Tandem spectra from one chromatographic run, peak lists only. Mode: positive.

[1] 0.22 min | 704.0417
         ProductMz relative abundance
          168.0673                 20
          204.0868                 18
          362.0985                 20
          365.1053                100
          366.1368                 11
          448.1302                  8
          458.1393                  8
          531.1415                  7
          540.0234                  8
          629.2101                  9

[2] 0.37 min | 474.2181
         ProductMz relative abundance
           86.0975                 54
           91.0450                  3
          127.0407                  8
          132.0717                  7
          132.1022                100
          132.1434                  4
          133.1049                  6
          145.0496                 10
          163.0599                  5
          292.1037                  3

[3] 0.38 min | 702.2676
         ProductMz relative abundance
          145.0496                 23
          163.0603                 58
          272.0670                  7
          281.0711                  5
          325.1136                 22
          343.1225                  8
          353.0905                 13
          362.0965                100
          363.0979                  6
          365.1055                 28

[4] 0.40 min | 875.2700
         ProductMz relative abundance
          272.0638                  1
          281.0744                  2
          353.0938                  6
          362.0961                100
          363.0973                  7
          364.0918                  2
          533.1550                 11
          533.6583                  6

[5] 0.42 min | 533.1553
         ProductMz relative abundance
          182.0327                 27
          191.0381                 52
          200.0451                 24
          263.0600                 31
          272.0642                 50
          279.0429                 10
          281.0705                 24
          321.0482                 14
          353.0900                 46
          362.0965                100

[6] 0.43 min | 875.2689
         ProductMz relative abundance
          272.0670                  2
          281.0757                  1
          353.0936                  6
          362.0966                100
          363.0985                 10
          364.0907                  2
          533.1552                 13
          533.6558                  6

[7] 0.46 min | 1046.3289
         ProductMz relative abundance
          163.0593                  9
          325.1116                  8
          362.0955                100
          363.1014                  7
          364.0958                  4
          365.1055                 40
          366.1067                  4
          533.1550                 36
          533.6579                 17
          534.1575                  5

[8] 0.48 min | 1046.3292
         ProductMz relative abundance
          163.0604                  9
          325.1133                  9
          343.1258                  7
          362.0967                100
          363.0989                 11
          364.0921                  2
          365.1058                 35
          533.1541                 36
          533.6569                 16
          534.1595                  6

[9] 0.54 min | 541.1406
         ProductMz relative abundance
           85.0284                 15
          127.0384                 15
          198.9683                 16
          276.9991                100
          278.0023                 17
          289.0043                 14
          295.0080                 18
          337.0220                 21
          379.0366                 29
          397.0375                 28

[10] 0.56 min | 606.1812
         ProductMz relative abundance
          191.0395                 19
          264.0667                 12
          272.0635                 42
          281.0725                 15
          321.0494                 13
          344.0801                 13
          353.0881                 18
          362.0974                100
          363.0927                 10
          435.1269                 28

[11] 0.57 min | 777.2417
         ProductMz relative abundance
          264.0702                  7
          273.0743                  6
          277.0036                 11
          353.0984                 11
          362.0974                 79
          397.0463                 11
          433.0144                 15
          435.0094                  7
          435.1232                100
          436.1260                 18

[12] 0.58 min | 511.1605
         ProductMz relative abundance
          120.0821                 13
          121.0831                  7
          144.0649                  7
          186.0722                  5
          191.0369                  9
          204.0825                  9
          347.0875                  5
          365.1054                 85
          366.1071                  5
          511.1612                100

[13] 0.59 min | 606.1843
         ProductMz relative abundance
          191.0398                 13
          200.0412                 15
          263.0560                 12
          264.0690                 35
          272.0619                 26
          353.0895                 24
          362.0982                100
          365.1079                 15
          426.1246                  9
          435.1259                 33

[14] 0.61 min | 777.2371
         ProductMz relative abundance
          264.0680                 35
          272.0648                 15
          277.0041                 16
          337.0237                 16
          353.0919                 21
          362.0956                 81
          397.0465                 18
          433.0160                 39
          435.1278                100
          436.1315                 14

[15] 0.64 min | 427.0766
         ProductMz relative abundance
          173.0277                 13
          177.0052                 12
          189.0053                 15
          201.0030                 13
          207.0203                 12
          219.0147                 11
          220.0216                 15
          261.0298                 67
          279.0367                100
          281.0386                 12

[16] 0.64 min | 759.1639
         ProductMz relative abundance
          261.0302                 15
          279.0423                 26
          321.0489                 72
          362.0927                 16
          417.0499                 36
          435.0547                 55
          483.1037                100
          484.1075                 18
          603.1417                 57
          604.1467                 13

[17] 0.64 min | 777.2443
         ProductMz relative abundance
          272.0649                 13
          276.9991                 34
          362.0961                 68
          363.1021                 15
          397.0383                 19
          433.0202                 17
          434.0279                 13
          435.0190                 13
          435.1255                100
          436.1383                 12

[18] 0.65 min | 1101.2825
         ProductMz relative abundance
          321.0490                 15
          417.0476                 19
          419.0409                 11
          435.0558                 28
          483.1010                 27
          603.1428                100
          723.1854                 14
          759.1620                 50
          760.1627                 15
          761.1558                 25

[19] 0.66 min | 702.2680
         ProductMz relative abundance
          145.0473                 11
          163.0602                 47
          191.0385                  4
          272.0642                 11
          281.0737                  5
          325.1155                 15
          353.0942                 19
          362.0970                100
          363.1023                  9
          365.1068                 17

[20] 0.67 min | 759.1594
         ProductMz relative abundance
          261.0258                 61
          279.0373                 35
          321.0514                 83
          365.1066                 16
          417.0448                 35
          435.0555                 45
          437.0601                 18
          483.1022                100
          484.1053                 21
          603.1455                 49

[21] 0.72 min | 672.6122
         ProductMz relative abundance
          182.0318                 21
          191.0384                 56
          263.0645                 13
          272.0655                 17
          321.0468                 30
          353.0893                 22
          362.0977                100
          363.0968                 17
          365.1166                 15
          622.0162                 16

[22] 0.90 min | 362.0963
         ProductMz relative abundance
           87.0455                 45
          127.0411                 59
          132.9848                 41
          163.0612                 89
          191.0422                100
          203.0564                 44
          219.0231                 45
          242.0465                 43
          263.0603                 63
          305.0973                 42

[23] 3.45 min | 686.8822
         ProductMz relative abundance
          119.0818                 49
          183.1483                 59
          195.0759                 52
          211.1433                 39
          230.1130                100
          252.1087                 34
          282.1815                 39
          365.2061                 45
          413.7324                 29
          448.2298                 29

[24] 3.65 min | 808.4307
         ProductMz relative abundance
          183.1488                 54
          205.1196                 72
          211.1445                 63
          252.1090                 56
          427.7072                 58
          448.2290                 64
          476.7412                 50
          578.2703                 75
          691.3536                100
          729.4021                 56

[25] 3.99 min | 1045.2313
         ProductMz relative abundance
          197.1292                 41
          243.1094                100
          280.1642                 58
          372.1504                 77
          485.2337                 56
          572.3295                 52
          729.4040                 46
          783.4124                 60
          784.9387                 41
          862.4757                 86

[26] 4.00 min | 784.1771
         ProductMz relative abundance
          183.1477                 31
          205.1201                 44
          226.0811                 34
          243.1109                100
          252.1109                 32
          282.1816                 28
          372.1505                 78
          485.2310                 35
          644.8347                 26
          729.3919                 28

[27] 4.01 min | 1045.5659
         ProductMz relative abundance
          197.1278                 53
          243.1084                 86
          280.1670                 38
          298.1762                 48
          372.1522                100
          426.2396                 45
          485.2321                 54
          572.3351                 52
          598.3165                 39
          784.9357                 36

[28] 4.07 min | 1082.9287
         ProductMz relative abundance
          197.1301                 83
          280.1669                 66
          356.1890                 58
          485.2378                 77
          572.3265                 58
          598.3126                 66
          666.3632                 60
          711.3997                 74
          839.4562                 61
          862.4808                100

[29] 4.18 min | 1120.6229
         ProductMz relative abundance
          169.1326                 79
          197.1273                 78
          199.1811                 90
          227.1753                 90
          243.1083                 83
          415.2533                 91
          426.2317                 87
          572.3268                 76
          598.3184                100
          784.9434                 97

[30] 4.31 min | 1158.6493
         ProductMz relative abundance
          197.1296                 29
          199.1795                 62
          227.1763                100
          711.4011                 32
          784.9463                 52
          862.4822                 36
          863.4855                 37
         1143.6498                 85
         1144.6527                 47
         1158.6523                 40

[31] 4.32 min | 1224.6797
         ProductMz relative abundance
          200.1027                 48
          313.1879                100
          409.2425                 45
          426.2670                 63
          539.3574                 24
          784.9389                 18
          785.4436                 18
          862.4769                 32
         1144.6508                 27
         1224.6909                 87

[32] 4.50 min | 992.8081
         ProductMz relative abundance
          169.1339                 73
          183.1478                 48
          197.1315                 75
          205.1176                 60
          211.1458                 51
          280.1634                100
          426.2344                 49
          572.8372                 50
          729.4081                 43
          862.4810                 72

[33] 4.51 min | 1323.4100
         ProductMz relative abundance
          169.1332                 19
          197.1278                 31
          396.2215                 22
          424.2535                 28
          495.2950                 19
          608.3806                 15
          622.3843                 12
          721.4662                 18
          722.4605                 12
         1323.4052                100

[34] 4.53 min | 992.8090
         ProductMz relative abundance
          136.0757                 54
          169.1322                 67
          183.1467                 61
          197.1281                 81
          205.1179                 55
          280.1666                100
          325.1853                 56
          448.2285                 56
          572.3299                 57
          729.3995                 56

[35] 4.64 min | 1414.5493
         ProductMz relative abundance
          183.1491                 71
          185.1661                 47
          211.1429                 60
          213.1579                 78
          226.1205                 28
          310.2131                100
          423.2948                 31
          453.2444                 39
          552.3142                 47
         1414.5586                 45

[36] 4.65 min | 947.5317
         ProductMz relative abundance
          110.0695                 38
          141.1029                 37
          183.1465                 43
          205.1205                 63
          211.1434                 56
          226.1174                100
          300.1698                 51
          354.1773                 90
          453.2492                 53
          552.3190                 56

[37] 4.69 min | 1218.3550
         ProductMz relative abundance
          185.1293                 88
          226.1172                 69
          323.1686                 53
          354.1787                 65
          426.2308                 82
          572.8306                 45
          785.4446                 45
          862.4752                 53
         1143.6547                100
         1144.6559                 63

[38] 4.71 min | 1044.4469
         ProductMz relative abundance
          169.1337                 34
          185.1279                 52
          211.1436                 40
          226.1181                 84
          323.1716                 43
          354.1768                100
          408.2195                 39
          426.2329                 36
          862.4753                 37
          889.5181                 49

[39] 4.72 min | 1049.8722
         ProductMz relative abundance
          157.1336                 41
          183.1512                 43
          185.1281                 38
          205.1189                 40
          226.1180                100
          354.1779                 80
          448.2312                 38
          453.2449                 38
          862.4807                 38
          890.0236                 42

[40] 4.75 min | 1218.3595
         ProductMz relative abundance
          185.1281                 65
          226.1188                 52
          298.2124                 47
          323.1706                 60
          354.1752                 44
          572.3254                 53
          784.9453                 48
          862.4758                 46
         1143.6523                100
         1144.6560                 58

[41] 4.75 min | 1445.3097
         ProductMz relative abundance
          226.1176                 49
          323.1691                 34
          436.2542                 39
          501.2508                 38
          511.2897                 27
          572.3259                 37
          600.3175                100
          601.3190                 29
          624.3707                 31
         1035.5616                 42

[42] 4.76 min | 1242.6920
         ProductMz relative abundance
          226.1178                 77
          354.1760                 44
          436.2537                 35
          501.2436                 35
          511.2873                 33
          572.3232                 53
          600.3157                100
          863.4826                 40
         1143.6495                 53
         1144.6511                 39

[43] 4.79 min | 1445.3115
         ProductMz relative abundance
          226.1182                 36
          327.1635                 25
          436.2555                 30
          501.2470                 36
          511.2872                 29
          600.3188                100
          601.3281                 26
          773.4202                 30
          946.5333                 24
         1035.5647                 33

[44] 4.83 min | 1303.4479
         ProductMz relative abundance
          183.1477                 34
          226.1188                100
          327.1668                 39
          436.2564                 37
          511.2884                 57
          624.3701                 59
         1051.5966                 81
         1052.6055                 43
         1143.6477                 29
         1144.6558                 27

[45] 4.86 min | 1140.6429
         ProductMz relative abundance
          183.1476                 31
          211.1454                 28
          226.1180                100
          323.1714                 38
          355.2336                 37
          436.2559                 31
          511.2891                 50
          572.3275                 30
          624.3725                 37
         1051.5902                 49

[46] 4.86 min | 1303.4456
         ProductMz relative abundance
          183.1494                 52
          226.1173                100
          309.1570                 36
          327.1638                 48
          436.2599                 35
          511.2860                 65
          624.3729                 74
         1051.5986                 84
         1052.5975                 46
         1143.6556                 52

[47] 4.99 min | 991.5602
         ProductMz relative abundance
          116.0698                 28
          183.1485                 31
          203.1212                 29
          211.1421                 41
          226.1190                100
          226.1527                 23
          227.1002                 50
          242.1492                 27
          328.1699                 24
          507.2277                 30

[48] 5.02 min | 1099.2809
         ProductMz relative abundance
          169.1349                 24
          171.1483                 37
          183.1465                 27
          199.1445                 66
          211.1438                 50
          226.1183                100
          226.1545                 20
          323.1704                 20
          436.2500                 23
          624.3705                 18

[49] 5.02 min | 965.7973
         ProductMz relative abundance
          169.1312                 40
          171.1485                 52
          183.1483                 49
          197.1276                 34
          198.1226                 54
          199.1429                 62
          211.1419                 56
          226.1188                100
          323.1715                 40
          354.1740                 32

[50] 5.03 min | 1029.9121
         ProductMz relative abundance
          169.1324                 21
          171.1499                 24
          183.1474                 31
          198.1239                 25
          199.1437                 29
          211.1427                 45
          226.1180                100
          309.1534                 23
          323.1739                 23
          436.2572                 27

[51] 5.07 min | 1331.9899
         ProductMz relative abundance
          198.1252                 12
          226.1166                 44
          327.1664                 15
          328.1609                 12
          345.1760                100
          346.1801                 25
          436.2571                 39
          437.2545                 10
          555.3120                 20
          780.4215                 27

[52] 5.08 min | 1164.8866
         ProductMz relative abundance
          101.0718                 20
          183.1493                 47
          211.1422                 26
          226.1186                100
          323.1706                 35
          345.1745                 28
          436.2559                 47
          511.2869                 26
          598.3032                 22
          624.3668                 26

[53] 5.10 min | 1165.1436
         ProductMz relative abundance
          183.1487                 37
          211.1439                 51
          226.1181                100
          227.1214                 21
          323.1679                 34
          339.2010                 23
          436.2550                 40
          598.3041                 32
          624.3722                 27
          640.3873                 21

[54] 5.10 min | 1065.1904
         ProductMz relative abundance
          183.1488                 36
          211.1442                 48
          226.1185                100
          323.1696                 24
          345.1743                 34
          354.1736                 19
          436.2553                 39
          437.2564                 20
          511.2873                 21
          624.3661                 20

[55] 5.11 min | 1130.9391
         ProductMz relative abundance
          183.1481                 60
          211.1438                 44
          226.1184                100
          323.1688                 27
          339.2042                 25
          354.1795                 27
          436.2520                 36
          470.2385                 35
          598.2980                 27
          624.3686                 26

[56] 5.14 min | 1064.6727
         ProductMz relative abundance
          169.1330                 36
          183.1480                 51
          197.1265                 35
          203.1217                 40
          211.1435                 58
          226.1186                100
          226.1576                 30
          354.1756                 37
          436.2542                 51
          624.3683                 33

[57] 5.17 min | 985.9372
         ProductMz relative abundance
          183.1477                 56
          197.1311                 22
          203.1219                 46
          211.1439                 41
          226.1188                100
          323.1722                 26
          327.1681                 27
          354.1788                 26
          624.3721                 23
          697.3644                 24

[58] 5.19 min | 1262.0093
         ProductMz relative abundance
          183.1483                 51
          203.1204                 43
          211.1447                 47
          226.1174                100
          231.1161                 43
          323.1689                 40
          436.2564                 58
          598.3024                 41
          624.3685                 32
         1059.6167                 37

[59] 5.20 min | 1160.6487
         ProductMz relative abundance
          155.1191                 34
          183.1477                 45
          203.1206                 45
          211.1431                 52
          226.1176                100
          323.1711                 37
          327.1708                 33
          436.2563                 41
          470.2375                 30
         1059.6271                 32

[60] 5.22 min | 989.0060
         ProductMz relative abundance
          101.0711                 44
          183.1485                 73
          198.1243                 37
          203.1201                 43
          211.1433                 51
          226.1166                100
          323.1722                 42
          354.1749                 50
          470.2377                 39
          624.3740                 43

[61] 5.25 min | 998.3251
         ProductMz relative abundance
          183.1492                 45
          197.1275                 23
          198.1263                 34
          211.1437                 40
          226.1185                100
          227.1231                 21
          323.1696                 37
          354.1800                 28
          381.2129                 22
          436.2540                 28

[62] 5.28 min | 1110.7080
         ProductMz relative abundance
          183.1496                 35
          211.1445                 45
          226.1189                100
          227.1273                 19
          268.1652                 21
          323.1679                 31
          327.1667                 28
          410.2363                 21
          436.2542                 24
          572.3258                 27

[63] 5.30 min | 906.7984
         ProductMz relative abundance
          155.1155                 35
          169.1329                 36
          197.1256                 38
          198.1234                 38
          203.1200                 50
          211.1446                 63
          226.1177                100
          323.1669                 41
          354.1795                 31
          624.3698                 36

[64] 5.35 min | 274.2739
         ProductMz relative abundance
          102.0903                  6
          106.0912                  4
          235.1654                  4
          239.0509                  5
          255.1061                  4
          255.1255                  6
          256.2650                 14
          257.2672                  4
          258.1406                  4
          274.2724                100

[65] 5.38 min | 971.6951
         ProductMz relative abundance
          183.1484                 36
          197.1297                 24
          203.1180                 27
          205.1182                 21
          226.1172                100
          323.1767                 26
          354.1795                 35
          436.2542                 26
          598.2997                 23
          624.3707                 36

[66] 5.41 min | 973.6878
         ProductMz relative abundance
          183.1497                 36
          211.1436                 52
          226.1198                100
          229.1392                 44
          323.1724                 28
          327.1677                 30
          354.1759                 39
          436.2542                 28
          511.2903                 34
          624.3711                 35

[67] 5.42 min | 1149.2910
         ProductMz relative abundance
          183.1476                 53
          203.1202                 60
          211.1407                 59
          226.1171                100
          323.1698                 54
          354.1771                 36
          436.2531                 50
          598.3076                 35
          624.3710                 42
          697.3734                 33

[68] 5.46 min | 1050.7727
         ProductMz relative abundance
          183.1477                 32
          198.1250                 30
          211.1446                 38
          226.1181                100
          257.1217                 19
          310.2157                 20
          354.1785                 24
          453.2432                 36
          511.2838                 23
          598.3046                 20

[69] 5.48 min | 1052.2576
         ProductMz relative abundance
          183.1480                 54
          197.1294                 36
          211.1433                 53
          226.1191                100
          226.1531                 27
          233.1277                 25
          323.1743                 31
          354.1751                 40
          436.2578                 28
          511.2833                 25

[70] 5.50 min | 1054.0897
         ProductMz relative abundance
          155.1190                 32
          183.1499                 33
          198.1273                 31
          203.1185                 39
          211.1457                 49
          226.1189                100
          323.1674                 42
          354.1763                 31
          511.2833                 35
          862.4777                 36

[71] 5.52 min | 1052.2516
         ProductMz relative abundance
          183.1500                 46
          203.1207                 18
          211.1443                 47
          226.1188                100
          323.1692                 24
          354.1782                 20
          436.2581                 34
          453.2505                 28
          511.2855                 26
          598.3046                 20

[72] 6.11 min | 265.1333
         ProductMz relative abundance
          108.0831                  4
          110.9737                  4
          130.9964                  4
          139.0295                  4
          211.1021                 19
          212.1018                  5
          229.1116                 28
          247.1211                 91
          248.1244                 19
          265.1321                100

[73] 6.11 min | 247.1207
         ProductMz relative abundance
          148.0768                 32
          169.1463                 21
          170.9766                 22
          187.0691                 27
          191.0216                 21
          211.1001                100
          229.1061                 64
          229.1631                 20
          237.0869                 22
          247.1210                100

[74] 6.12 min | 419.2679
         ProductMz relative abundance
          211.1011                 19
          217.0788                  3
          229.1110                 23
          247.1205                 64
          248.1232                  5
          265.1313                100
          266.1361                 17
          267.1338                  5
          283.1442                 15
          383.2408                  3

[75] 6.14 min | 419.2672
         ProductMz relative abundance
          191.9002                  5
          211.1033                 11
          227.9067                  5
          229.1119                 20
          247.1207                 58
          248.1217                  6
          265.1307                100
          266.1344                  8
          283.1468                 11
          284.1486                  7

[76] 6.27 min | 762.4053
         ProductMz relative abundance
          140.0730                  9
          152.0654                 10
          184.0727                 32
          185.0757                 13
          220.0369                 19
          276.0601                 19
          404.9827                 10
          516.3085                100
          517.3040                 13
          546.3197                 12

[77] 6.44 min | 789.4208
         ProductMz relative abundance
          140.0698                 13
          184.0721                100
          276.0641                 20
          337.2647                 11
          542.3271                 68
          543.3321                 34
          572.3338                 11
          590.3409                 13
          603.5364                 36
          605.5314                  9

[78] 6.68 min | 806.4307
         ProductMz relative abundance
          140.0678                 21
          152.0695                 23
          188.0909                 23
          220.0368                 14
          341.3057                100
          342.3104                 17
          542.3250                 29
          560.3341                 85
          561.3359                 39
          608.3526                 14

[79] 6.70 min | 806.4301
         ProductMz relative abundance
          152.0674                 14
          341.3047                100
          342.3055                 20
          542.3265                 16
          560.3347                 84
          561.3350                 29
          590.3466                 11
          608.3593                 14
          788.4131                  8
          806.4305                  8

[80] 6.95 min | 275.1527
         ProductMz relative abundance
          133.0172                  2
          193.0745                  2
          223.0756                  2
          239.1307                 18
          240.1333                  4
          241.1646                  2
          257.1410                 29
          258.1446                  5
          259.1443                  2
          275.1520                100

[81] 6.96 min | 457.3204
         ProductMz relative abundance
          239.1317                 14
          240.1331                  2
          257.1413                 21
          258.1450                  2
          275.1529                100
          276.1558                 13
          277.1856                  4
          293.1638                 45
          294.1661                  8
          311.1768                  4

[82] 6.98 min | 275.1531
         ProductMz relative abundance
           84.9613                  2
          132.9987                  2
          147.0909                  2
          213.1104                  2
          226.1562                  2
          239.1301                 14
          257.1410                 29
          258.1489                  7
          273.1630                  2
          275.1520                100

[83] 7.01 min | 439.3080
         ProductMz relative abundance
          228.9470                  6
          239.1372                 18
          240.1382                  7
          257.1423                 53
          275.1547                100
          276.1620                 13
          284.2914                  5
          293.1636                 61
          337.1638                  5
          359.8300                  6

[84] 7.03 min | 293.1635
         ProductMz relative abundance
          112.9960                  4
          117.0735                  4
          239.1295                 31
          240.1354                  7
          257.1457                 20
          258.1461                 10
          275.1517                100
          276.1618                 10
          277.1542                  7
          293.1648                 52

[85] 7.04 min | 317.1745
         ProductMz relative abundance
          105.0353                  4
          113.0786                  4
          161.0989                  5
          239.1335                 16
          247.0672                  4
          257.1404                 26
          258.1424                  4
          275.1523                100
          276.1565                 11
          293.1651                 44

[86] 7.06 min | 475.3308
         ProductMz relative abundance
          239.1347                  8
          257.1410                 20
          258.1396                  7
          275.1534                100
          276.1573                 16
          293.1640                 39
          294.1651                  7
          299.1651                  4
          311.1743                  4
          457.3209                  4

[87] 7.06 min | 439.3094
         ProductMz relative abundance
          109.0473                  6
          239.1292                 29
          257.1429                 39
          275.1517                100
          276.1545                 10
          277.1498                 10
          293.1649                 48
          311.1749                  9
          393.2515                  6
          437.2030                  6

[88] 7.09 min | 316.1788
         ProductMz relative abundance
          105.0326                  8
          164.9482                  7
          239.1295                 15
          254.0982                  7
          257.1429                 41
          259.1513                 14
          275.1508                100
          291.1177                  8
          293.1616                 50
          294.1693                 11

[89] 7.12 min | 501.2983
         ProductMz relative abundance
          190.9623                 10
          195.0012                 13
          308.9474                 14
          341.3038                 66
          342.3025                  7
          381.2955                 10
          443.2471                 23
          461.2634                100
          462.2708                  8
          495.2506                  7

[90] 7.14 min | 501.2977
         ProductMz relative abundance
           93.0639                  6
          190.9630                  6
          195.0009                 14
          240.0845                  6
          341.3039                 45
          342.3041                  7
          365.1133                  6
          396.1104                  5
          443.2480                 18
          461.2641                100

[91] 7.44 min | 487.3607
         ProductMz relative abundance
          114.9273                  6
          131.0089                 12
          261.0268                  6
          289.0652                  8
          304.0962                  6
          308.0236                  6
          428.2589                  6
          444.2472                  6
          473.2010                  6
          487.3614                100

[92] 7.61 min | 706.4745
         ProductMz relative abundance
           86.0970                  9
          140.9785                  6
          184.0722                100
          185.0737                 14
          247.2082                  8
          275.2506                  8
          324.9522                  6
          409.2878                  6
          489.3156                  8
          706.4680                 11

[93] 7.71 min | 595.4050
         ProductMz relative abundance
          283.1325                  6
          284.1359                  7
          317.1783                 78
          318.1830                 12
          319.1625                 12
          335.1861                100
          335.2394                  5
          336.1915                 10
          337.1680                  9
          342.1681                  6

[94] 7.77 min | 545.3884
         ProductMz relative abundance
          110.0241                  4
          129.9716                  4
          317.1803                 62
          318.1831                 15
          335.1906                100
          336.1929                 15
          337.2241                  5
          353.1978                  7
          354.2006                  4
          542.5055                  5

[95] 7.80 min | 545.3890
         ProductMz relative abundance
          307.6991                  6
          317.1792                100
          318.1812                 12
          335.1877                 99
          336.1879                 13
          337.1969                 10
          369.2186                  5
          398.2778                  5
          401.1943                  5
          481.2202                  6

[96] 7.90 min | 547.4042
         ProductMz relative abundance
          111.1196                  4
          293.1788                 43
          294.1894                  6
          311.1906                100
          312.1934                 12
          316.0430                  4
          329.1985                100
          330.2068                 19
          331.2335                  4
          341.3031                  5

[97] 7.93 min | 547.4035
         ProductMz relative abundance
          187.0628                  3
          276.2346                  4
          293.1778                 39
          294.1828                  4
          311.1882                100
          312.1965                  8
          329.1982                 76
          330.2034                  9
          476.1675                  3
          506.3523                  5

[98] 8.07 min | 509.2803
         ProductMz relative abundance
          112.0310                  4
          199.0377                  5
          229.0801                  3
          238.9201                  4
          279.1047                  4
          313.2667                  4
          377.1769                  4
          453.2156                 18
          454.2110                  4
          509.2796                100

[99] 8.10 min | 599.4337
         ProductMz relative abundance
          319.1937                 26
          320.1961                  4
          321.2296                  2
          337.2050                100
          338.2093                 21
          339.2130                  2
          355.2165                 22
          356.2165                  4

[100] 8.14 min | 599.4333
         ProductMz relative abundance
          303.2253                  2
          319.1924                 33
          320.1978                  5
          321.2003                  2
          337.2062                100
          338.2070                 25
          339.2126                  3
          349.0479                  1
          355.2148                 19
          356.2205                  4

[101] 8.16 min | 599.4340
         ProductMz relative abundance
          319.1957                 21
          320.1966                  4
          321.2207                  1
          337.2048                100
          338.2076                 24
          339.2045                  3
          339.2418                  1
          346.1937                  1
          355.2173                 25
          356.2163                  6

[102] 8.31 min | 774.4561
         ProductMz relative abundance
          138.0598                 13
          168.0638                 12
          184.0727                100
          185.0768                 10
          186.0788                 15
          264.2686                 33
          265.2599                 10
          548.5434                 14
          631.5592                 21
          632.5599                 18

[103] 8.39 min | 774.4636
         ProductMz relative abundance
          125.0002                  9
          139.0576                  8
          168.0665                 10
          184.0747                100
          204.0868                 21
          264.2725                 18
          282.2831                 10
          548.5518                 21
          631.5693                 20
          632.5637                  9

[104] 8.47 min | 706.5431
         ProductMz relative abundance
          105.0842                  3
          138.0563                  3
          184.0737                100
          184.1150                  3
          185.1497                  3
          186.0828                  3
          267.2880                  3
          337.2014                  4
          365.1079                  3
          519.2759                  3

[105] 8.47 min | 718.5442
         ProductMz relative abundance
          184.0739                100
          185.0693                  5
          239.2399                  6
          265.2523                  3
          321.0484                  4
          323.1886                  3
          577.5208                 49
          578.5277                 14
          579.5399                  5
          716.5931                  5

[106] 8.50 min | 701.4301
         ProductMz relative abundance
          125.0034                  6
          138.0541                 11
          184.0744                100
          185.0755                  5
          204.0871                  7
          252.2641                  5
          264.2708                 34
          265.2702                 10
          282.2778                  5
          339.2899                  7

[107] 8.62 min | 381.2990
         ProductMz relative abundance
          143.0013                 39
          167.0342                 35
          170.9945                 60
          174.9896                 69
          185.0125                 75
          189.0057                100
          190.9996                 42
          195.0701                 47
          199.0253                 49
          203.0202                 51

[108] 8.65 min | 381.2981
         ProductMz relative abundance
          145.0138                 26
          167.0357                 25
          170.9981                 29
          171.0324                 24
          174.9912                 91
          181.0515                 35
          185.0125                 47
          187.0097                 28
          189.0062                100
          203.0213                 33

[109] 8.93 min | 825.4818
         ProductMz relative abundance
          104.1068                  9
          184.0741                 40
          288.9808                  6
          303.9905                  7
          305.9817                100
          306.9845                 14
          540.4779                  8
          764.5925                  8
          822.5974                 12
          825.4917                 17

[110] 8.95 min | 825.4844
         ProductMz relative abundance
          184.0733                 47
          206.0549                 11
          246.9122                  6
          303.9878                 10
          305.9824                100
          306.9871                  6
          573.4807                  7
          648.4786                  7
          822.6081                  7
          825.4893                 27

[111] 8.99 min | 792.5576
         ProductMz relative abundance
          184.0746                100
          185.0778                 19
          265.2524                  9
          603.5392                 13
          604.5406                 40
          605.5511                 37
          606.5554                 18
          651.5417                 36
          652.5273                 16
          655.5698                 10

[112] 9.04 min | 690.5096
         ProductMz relative abundance
          109.1010                 11
          184.0732                 42
          311.2584                 10
          447.2872                 11
          467.4094                 10
          505.3447                 13
          549.4904                100
          550.4938                 38
          551.4944                 10
          621.4277                 10

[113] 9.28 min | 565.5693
         ProductMz relative abundance
          281.2999                 17
          282.2802                 91
          283.2834                 32
          299.3091                 10
          300.3112                  6
          309.3273                 31
          310.3109                100
          311.3157                 26
          327.3389                 23
          565.5637                  7

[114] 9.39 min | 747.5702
         ProductMz relative abundance
          184.0735                 61
          267.2650                  6
          306.2788                  7
          361.2740                 18
          387.2919                 16
          390.2752                  7
          603.5350                100
          604.5394                 63
          605.5481                 37
          606.5551                 11

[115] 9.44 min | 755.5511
         ProductMz relative abundance
          117.0931                  5
          184.0731                100
          185.0762                  4
          307.3001                  4
          361.2755                  8
          362.2795                  6
          363.2844                  3
          389.3088                  5
          392.2970                  4
          570.5257                  4

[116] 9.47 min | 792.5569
         ProductMz relative abundance
          184.0732                100
          185.0795                 17
          265.2469                  9
          603.5317                 16
          604.5400                 47
          605.5500                 41
          606.5535                 16
          651.5383                 27
          652.5448                 15
          653.5446                 18

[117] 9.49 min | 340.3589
         ProductMz relative abundance
           88.0756                 16
           95.0847                  6
          107.0862                  4
          116.1025                  6
          125.0768                  4
          135.1187                  6
          143.0860                  6
          157.0487                  4
          200.1196                  5
          340.3600                100

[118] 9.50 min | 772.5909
         ProductMz relative abundance
          121.1022                  5
          164.0108                  7
          184.0740                100
          387.2972                  6
          629.5511                 19
          630.5584                  7
          631.5659                 21
          632.5660                  8
          633.5796                 10
          729.4850                  6

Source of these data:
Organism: Homo sapiens
Instrument: maXis
Extract: methanol-water (4:1)
Clinical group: healthy
Material: breast milk
Method: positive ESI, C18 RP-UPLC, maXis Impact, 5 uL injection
